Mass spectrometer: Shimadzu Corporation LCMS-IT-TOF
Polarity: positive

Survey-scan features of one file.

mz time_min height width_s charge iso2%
335.097 8.34 6.8e5 4 - -
331.130 8.35 5.7e5 6 - -
264.122 8.40 4.2e5 5 - -
687.365 8.42 1.8e6 4 2 -
423.161 8.42 3.7e5 6 - -
333.049 8.44 5.4e6 5 1 -
558.270 8.44 7.3e5 4 - -
385.160 8.44 7.0e5 4 1 -
315.225 8.44 5.9e5 5 - -
311.067 8.45 3.4e6 5 - -
174.113 8.45 1.9e6 5 - -
349.020 8.45 6.5e5 4 - -
289.061 8.45 4.5e5 4 - -
325.118 8.45 4.3e5 5 - -
356.114 8.52 9.2e5 6 - -
445.176 8.52 7.7e5 5 - -
315.128 8.54 4.8e5 6 - -
364.179 8.55 4.5e5 7 - -
226.143 8.57 2.4e6 4 - -
266.136 8.57 2.2e6 4 - -
379.146 8.57 1.0e6 3 - -
316.210 8.60 1.2e6 4 - -
376.147 8.67 2.6e6 4 1 -
398.130 8.67 1.2e6 4 - -
481.169 8.67 3.7e5 4 - -
533.803 8.69 4.5e5 4 - -
252.122 8.70 1.7e6 5 - -
453.076 8.70 3.7e5 4 - -
326.158 8.72 4.7e5 4 - -
317.155 8.72 3.7e5 5 - -
316.210 8.75 1.4e6 4 - -
441.203 8.75 3.8e5 6 - -
371.160 8.79 5.8e5 9 - -
344.201 8.82 1.1e6 4 - -
257.081 8.85 5.4e5 5 - -
433.109 8.85 4.3e5 7 - -
455.094 8.85 4.2e5 4 - -
493.143 8.85 3.7e5 4 - -
509.283 8.89 1.1e6 3 - -
292.122 8.89 6.0e5 3 - -
266.136 8.90 2.8e6 4 - -
226.144 8.90 1.7e6 4 - -
293.139 8.92 3.9e5 9 - -
427.197 8.94 4.5e5 4 - -
387.195 8.94 4.5e5 6 - -
299.127 8.95 6.5e5 6 1 -
208.096 9.00 1.9e6 4 - -
269.138 9.00 8.0e5 4 - -
230.077 9.00 5.4e5 4 - -
736.901 9.02 7.4e6 4 2 -
266.136 9.02 7.1e5 7 - -
302.140 9.04 4.5e5 5 - -
360.307 9.05 8.6e5 3 - -
616.313 9.07 1.4e6 4 - -
616.648 9.07 7.3e5 4 - -
252.160 9.09 8.7e5 4 - -
396.165 9.09 5.2e5 4 - -
239.141 9.14 1.7e6 4 - -
306.112 9.14 6.6e5 4 - -
447.090 9.15 6.0e6 4 1 -
220.063 9.15 1.5e6 5 1 -
481.167 9.15 1.2e6 3 - -
273.077 9.15 1.0e6 6 - -
271.059 9.15 5.9e5 4 - -
471.088 9.15 4.4e5 5 - -
449.106 9.17 4.5e6 5 1 -
315.129 9.17 2.2e6 4 1 -
289.115 9.20 3.8e6 4 - -
267.133 9.20 9.8e5 4 1 -
413.218 9.22 9.6e5 6 - -
287.146 9.22 4.3e5 4 - -
383.164 9.24 5.5e5 6 - -
416.261 9.32 3.1e6 5 1 -
218.139 9.35 3.6e6 4 - -
240.120 9.35 2.6e6 4 - -
457.205 9.35 2.0e6 4 1 20
281.170 9.35 1.0e6 3 - -
473.206 9.35 1.0e6 6 - -
200.127 9.35 8.2e5 4 - -
489.188 9.35 4.7e5 4 - -
330.262 9.37 4.3e6 3 - -
308.150 9.39 1.2e6 4 1 5
330.133 9.39 9.2e5 6 - -
409.181 9.40 1.4e6 4 - -
369.186 9.40 1.1e6 7 - -
351.172 9.40 3.8e5 7 - -
413.249 9.42 4.0e5 18 - -
266.135 9.42 3.9e5 5 - -
426.135 9.45 1.4e6 4 - -
431.091 9.45 1.4e6 4 - -
356.115 9.45 3.8e5 4 - -
288.165 9.47 1.6e6 4 - -
372.234 9.49 1.6e6 7 - -
379.218 9.49 1.3e6 4 1 -
341.190 9.49 5.4e5 6 - -
247.110 9.50 4.6e6 4 1 -
264.121 9.50 2.0e6 6 - -
172.076 9.50 8.3e5 4 1 -
242.139 9.50 4.5e5 3 - -
269.090 9.52 6.0e6 4 1 -
